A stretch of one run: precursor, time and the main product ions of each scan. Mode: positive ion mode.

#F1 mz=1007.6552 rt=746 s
m/z | intensidade
:-: | :-:
284.128 | 0.027
422.269 | 0.534
423.273 | 0.153
424.276 | 0.024
436.285 | 0.075
437.288 | 0.021
454.295 | 0.229
455.299 | 0.067
468.311 | 0.031
504.332 | 1.000
505.336 | 0.313
506.339 | 0.057
1007.660 | 0.021

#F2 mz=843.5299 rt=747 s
m/z | intensidade
:-: | :-:
341.173 | 0.033
401.266 | 0.058
843.532 | 1.000

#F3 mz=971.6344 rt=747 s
m/z | intensidade
:-: | :-:
284.128 | 0.034
408.290 | 0.032
422.269 | 0.527
423.272 | 0.142
424.278 | 0.027
436.286 | 0.049
454.296 | 0.206
455.299 | 0.059
468.312 | 0.173
469.316 | 0.057
470.323 | 0.029
494.289 | 0.034
504.332 | 1.000
505.336 | 0.305
506.338 | 0.051
526.315 | 0.107
527.317 | 0.035

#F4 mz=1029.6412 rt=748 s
m/z | intensidade
:-: | :-:
422.269 | 0.328
423.274 | 0.084
450.299 | 0.089
454.296 | 0.112
468.310 | 0.134
469.314 | 0.069
470.324 | 0.064
494.288 | 0.360
495.293 | 0.114
504.333 | 0.500
505.336 | 0.165
524.280 | 0.071
526.315 | 1.000
527.317 | 0.338
528.322 | 0.088
547.325 | 0.085
566.342 | 0.071
1029.643 | 0.158

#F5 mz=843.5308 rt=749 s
m/z | intensidade
:-: | :-:
341.172 | 0.028
401.266 | 0.059
468.311 | 0.027
843.533 | 1.000

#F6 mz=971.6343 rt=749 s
m/z | intensidade
:-: | :-:
284.128 | 0.033
408.290 | 0.031
422.270 | 0.550
423.273 | 0.143
436.284 | 0.043
454.296 | 0.211
455.300 | 0.054
468.312 | 0.181
469.316 | 0.061
470.326 | 0.029
484.307 | 0.021
494.289 | 0.027
504.333 | 1.000
505.336 | 0.311
506.339 | 0.058
526.315 | 0.070
527.318 | 0.024

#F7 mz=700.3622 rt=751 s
m/z | intensidade
:-: | :-:
157.042 | 0.021
171.058 | 0.819
172.060 | 0.066
173.054 | 0.037
216.080 | 0.031
229.064 | 0.024
379.119 | 0.033
516.322 | 0.091
517.323 | 0.036
608.315 | 0.584
609.318 | 0.221
610.319 | 0.047
626.327 | 0.046
627.326 | 0.022
640.342 | 0.025
700.363 | 1.000

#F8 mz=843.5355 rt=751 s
m/z | intensidade
:-: | :-:
184.072 | 0.018
401.268 | 0.036
468.311 | 0.030
841.519 | 0.023
843.541 | 1.000

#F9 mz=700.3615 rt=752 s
m/z | intensidade
:-: | :-:
157.042 | 0.021
171.058 | 0.874
172.061 | 0.062
173.055 | 0.033
216.079 | 0.024
229.065 | 0.020
379.117 | 0.028
516.322 | 0.087
517.327 | 0.037
608.315 | 0.628
609.319 | 0.237
610.319 | 0.056
626.327 | 0.051
640.340 | 0.035
700.362 | 1.000

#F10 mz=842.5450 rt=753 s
m/z | intensidade
:-: | :-:
401.265 | 0.014
842.548 | 1.000

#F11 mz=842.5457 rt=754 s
m/z | intensidade
:-: | :-:
842.548 | 1.000

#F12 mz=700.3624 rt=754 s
m/z | intensidade
:-: | :-:
157.043 | 0.028
171.058 | 0.917
172.061 | 0.059
173.056 | 0.035
216.082 | 0.037
516.322 | 0.097
608.316 | 0.565
609.320 | 0.189
610.318 | 0.055
626.328 | 0.053
640.342 | 0.035
700.364 | 1.000

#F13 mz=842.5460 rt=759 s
m/z | intensidade
:-: | :-:
184.073 | 0.011
409.271 | 0.060
410.274 | 0.018
453.298 | 0.012
455.276 | 0.025
461.290 | 0.011
842.547 | 1.000

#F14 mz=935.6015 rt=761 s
m/z | intensidade
:-: | :-:
408.289 | 0.047
422.269 | 0.130
423.271 | 0.043
454.295 | 0.074
468.310 | 0.153
469.314 | 0.046
504.331 | 0.291
505.334 | 0.096
547.325 | 0.095
581.373 | 0.102
582.376 | 0.037
816.580 | 0.138
817.585 | 0.080
891.612 | 1.000
892.616 | 0.618
893.620 | 0.182
894.622 | 0.035
935.602 | 0.690

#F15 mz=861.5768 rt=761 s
m/z | intensidade
:-: | :-:
191.179 | 0.015
337.252 | 0.017
365.247 | 0.084
383.257 | 0.131
384.259 | 0.022
397.273 | 0.021
415.285 | 0.023
432.309 | 0.017
433.294 | 0.300
434.298 | 0.050
473.288 | 0.029
655.375 | 0.069
656.378 | 0.037
843.565 | 0.018
857.550 | 0.033
858.551 | 0.041
859.558 | 0.028
861.578 | 1.000

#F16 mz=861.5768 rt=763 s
m/z | intensidade
:-: | :-:
191.178 | 0.036
245.117 | 0.025
259.133 | 0.036
365.247 | 0.447
366.250 | 0.048
383.258 | 0.517
384.261 | 0.058
397.273 | 0.102
415.283 | 0.022
432.309 | 0.026
433.294 | 0.965
434.297 | 0.139
655.374 | 0.057
656.379 | 0.034
857.551 | 0.035
858.551 | 0.034
859.557 | 0.028
861.578 | 1.000

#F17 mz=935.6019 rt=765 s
m/z | intensidade
:-: | :-:
365.248 | 0.062
383.257 | 0.075
408.289 | 0.059
422.269 | 0.382
423.273 | 0.115
433.295 | 0.076
454.294 | 0.201
468.310 | 0.165
504.331 | 0.978
505.335 | 0.269
508.302 | 0.112
581.373 | 0.099
816.580 | 0.130
817.586 | 0.068
891.612 | 1.000
892.616 | 0.647
893.620 | 0.195
935.602 | 0.795

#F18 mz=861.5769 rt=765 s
m/z | intensidade
:-: | :-:
191.179 | 0.021
245.116 | 0.033
259.132 | 0.038
337.252 | 0.029
365.247 | 0.493
366.250 | 0.060
383.258 | 0.559
384.261 | 0.078
397.273 | 0.130
433.294 | 1.000
434.298 | 0.151
861.577 | 0.230

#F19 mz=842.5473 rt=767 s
m/z | intensidade
:-: | :-:
184.072 | 0.029
365.248 | 0.046
383.259 | 0.040
395.293 | 0.030
409.271 | 0.509
410.275 | 0.137
413.304 | 0.032
453.298 | 0.146
454.300 | 0.035
455.276 | 0.147
456.281 | 0.043
842.547 | 1.000

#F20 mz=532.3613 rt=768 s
m/z | intensidade
:-: | :-:
95.085 | 0.053
191.179 | 0.051
312.160 | 0.062
320.222 | 1.000
321.225 | 0.179
376.263 | 0.052
422.269 | 0.515
423.272 | 0.141
440.280 | 0.056
450.300 | 0.161
451.305 | 0.057
452.280 | 0.055
454.294 | 0.056
464.316 | 0.071
482.327 | 0.106
484.306 | 0.104
485.308 | 0.052
532.363 | 0.563

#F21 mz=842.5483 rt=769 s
m/z | intensidade
:-: | :-:
184.073 | 0.033
365.250 | 0.052
383.259 | 0.037
409.271 | 0.417
410.275 | 0.134
410.303 | 0.079
433.293 | 0.043
453.298 | 0.120
454.299 | 0.047
455.276 | 0.132
456.280 | 0.036
842.548 | 1.000

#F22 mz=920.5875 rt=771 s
m/z | intensidade
:-: | :-:
191.179 | 0.026
245.117 | 0.032
259.133 | 0.032
365.247 | 0.466
366.251 | 0.115
383.258 | 0.534
384.261 | 0.140
392.259 | 0.045
397.274 | 0.124
398.278 | 0.030
433.295 | 1.000
434.298 | 0.279
435.302 | 0.045
438.264 | 0.295
439.267 | 0.088
485.288 | 0.063
488.301 | 0.208
489.304 | 0.059

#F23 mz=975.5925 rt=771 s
m/z | intensidade
:-: | :-:
232.060 | 0.040
246.075 | 0.025
300.122 | 0.036
314.138 | 0.040
328.154 | 0.024
392.258 | 0.132
393.262 | 0.036
420.253 | 0.036
438.264 | 1.000
439.267 | 0.272
440.271 | 0.046
470.290 | 0.039
485.288 | 0.033
486.321 | 0.036
488.301 | 0.671
489.304 | 0.206
490.310 | 0.051
975.596 | 0.056

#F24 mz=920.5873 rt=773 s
m/z | intensidade
:-: | :-:
191.179 | 0.028
245.117 | 0.033
259.133 | 0.032
365.248 | 0.482
366.251 | 0.123
383.258 | 0.565
384.262 | 0.148
392.259 | 0.056
397.274 | 0.119
398.278 | 0.038
433.295 | 1.000
434.298 | 0.292
435.302 | 0.043
438.264 | 0.308
439.267 | 0.081
485.288 | 0.047
488.301 | 0.201
489.304 | 0.055

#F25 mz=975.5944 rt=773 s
m/z | intensidade
:-: | :-:
232.060 | 0.037
300.123 | 0.029
314.138 | 0.039
392.259 | 0.125
393.262 | 0.035
420.254 | 0.040
422.270 | 0.030
438.264 | 1.000
439.268 | 0.264
440.273 | 0.046
470.291 | 0.036
486.322 | 0.041
488.301 | 0.667
489.305 | 0.194
490.311 | 0.056
504.332 | 0.041
532.327 | 0.039
975.596 | 0.050

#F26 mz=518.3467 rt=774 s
m/z | intensidade
:-: | :-:
95.085 | 0.064
143.025 | 0.122
145.022 | 0.061
171.019 | 0.053
179.001 | 0.216
180.999 | 0.188
206.997 | 0.166
208.994 | 0.170
242.974 | 0.375
243.977 | 0.050
244.971 | 0.493
246.967 | 0.140
320.221 | 1.000
321.224 | 0.237
424.284 | 0.106
426.298 | 0.064
450.301 | 0.052
518.347 | 0.345

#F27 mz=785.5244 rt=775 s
m/z | intensidade
:-: | :-:
184.073 | 0.069
785.525 | 1.000

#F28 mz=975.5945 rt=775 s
m/z | intensidade
:-: | :-:
232.060 | 0.036
365.248 | 0.038
392.258 | 0.138
393.262 | 0.036
420.254 | 0.036
422.268 | 0.054
438.263 | 1.000
439.267 | 0.261
440.275 | 0.059
446.326 | 0.053
485.288 | 0.050
486.322 | 0.045
488.300 | 0.666
489.303 | 0.205
490.311 | 0.048
504.331 | 0.080
532.327 | 0.088
975.595 | 0.049

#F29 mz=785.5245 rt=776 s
m/z | intensidade
:-: | :-:
184.073 | 0.077
785.525 | 1.000

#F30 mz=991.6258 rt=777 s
m/z | intensidade
:-: | :-:
422.268 | 0.600
423.272 | 0.183
424.277 | 0.027
438.263 | 0.022
446.326 | 0.036
452.280 | 0.058
454.294 | 0.139
455.298 | 0.036
468.309 | 0.041
485.287 | 0.062
502.315 | 0.079
503.317 | 0.022
504.331 | 1.000
505.335 | 0.303
506.338 | 0.060
532.326 | 0.033
566.341 | 0.031
991.633 | 0.024

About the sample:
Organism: Hyrtios (sponge)
Preparation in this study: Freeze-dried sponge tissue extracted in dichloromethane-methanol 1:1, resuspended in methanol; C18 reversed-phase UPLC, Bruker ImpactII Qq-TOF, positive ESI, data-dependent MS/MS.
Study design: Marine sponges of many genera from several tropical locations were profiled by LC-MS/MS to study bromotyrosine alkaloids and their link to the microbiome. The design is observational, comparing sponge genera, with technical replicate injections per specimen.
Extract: dichloromethane-methanol (1:1)
Method: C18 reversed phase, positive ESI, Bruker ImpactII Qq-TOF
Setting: Solomon Islands
Material: frozen sponge tissue
Title: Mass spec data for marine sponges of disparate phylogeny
